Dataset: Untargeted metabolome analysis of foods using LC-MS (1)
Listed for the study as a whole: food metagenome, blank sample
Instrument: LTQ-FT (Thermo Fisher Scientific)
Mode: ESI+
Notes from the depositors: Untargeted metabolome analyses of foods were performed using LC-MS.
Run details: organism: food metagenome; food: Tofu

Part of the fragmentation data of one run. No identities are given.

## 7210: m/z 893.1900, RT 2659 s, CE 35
- +++ [50-100%]: 862.2601
- ++ [15-50%]: 859.7193
- + [0-15%]: 520.8948 / 811.3609 / 812.7380 / 817.9991 / 829.3397 / 851.6248 / 861.5635 / 863.8305 / 867.4786 / 868.3416 / 870.6155 / 879.2336

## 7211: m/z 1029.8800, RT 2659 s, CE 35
- +++ [50-100%]: 993.7783
- ++ [15-50%]: 990.6421
- + [0-15%]: 811.4270 / 829.3605 / 900.2513 / 944.5735 / 985.7009 / 993.0298 / 995.0253 / 1010.4287

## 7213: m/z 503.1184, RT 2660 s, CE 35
- +++ [50-100%]: 255.0661

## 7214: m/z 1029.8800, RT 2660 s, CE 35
- +++ [50-100%]: 993.6692
- ++ [15-50%]: 990.8074
- + [0-15%]: 829.3395 / 882.6555 / 900.3959 / 994.9526 / 1006.9634

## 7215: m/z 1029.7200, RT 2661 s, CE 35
- +++ [50-100%]: 829.4133 / 900.6526 / 962.0254 / 990.7649 / 993.0862
- ++ [15-50%]: 994.3333 / 1007.1141 / 1011.3888

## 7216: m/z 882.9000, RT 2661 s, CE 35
- +++ [50-100%]: 852.0875
- ++ [15-50%]: 849.4625
- + [0-15%]: 811.3326 / 829.4877 / 830.5028 / 853.5549 / 854.6548 / 855.5336 / 858.4946 / 859.1400 / 863.5135 / 866.4180 / 867.6755

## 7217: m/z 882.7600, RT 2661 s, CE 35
- +++ [50-100%]: 851.9383
- ++ [15-50%]: 849.2711 / 858.4459
- + [0-15%]: 806.3973 / 811.3118 / 829.4659 / 850.1281 / 864.2632 / 872.5742

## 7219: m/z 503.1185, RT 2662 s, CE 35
- +++ [50-100%]: 255.1010

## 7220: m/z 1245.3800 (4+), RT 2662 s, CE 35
- +++ [50-100%]: 1479.7729
- ++ [15-50%]: 1473.9801
- + [0-15%]: 541.2924 / 1192.1030 / 1517.4401 / 1583.2582 / 1589.1285 / 1949.8059 / 1995.1351 / 1997.3141

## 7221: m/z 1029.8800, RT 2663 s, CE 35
- +++ [50-100%]: 993.7664
- ++ [15-50%]: 990.8552
- + [0-15%]: 829.3665 / 882.2706 / 900.4324 / 967.1821 / 990.0891 / 994.6818 / 1007.4346 / 1010.5532

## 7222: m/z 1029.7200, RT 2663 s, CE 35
- +++ [50-100%]: 993.5553
- ++ [15-50%]: 969.5903 / 990.6187
- + [0-15%]: 812.4948 / 900.5900 / 904.4677 / 950.0464 / 987.2257 / 1007.2891

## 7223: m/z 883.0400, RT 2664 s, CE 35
- +++ [50-100%]: 852.0093
- ++ [15-50%]: 849.5822 / 852.6481 / 858.4013
- + [0-15%]: 737.8040 / 768.1749 / 806.1966 / 811.4825 / 812.3293 / 825.2221 / 829.5054 / 839.7319 / 867.4564 / 870.4006
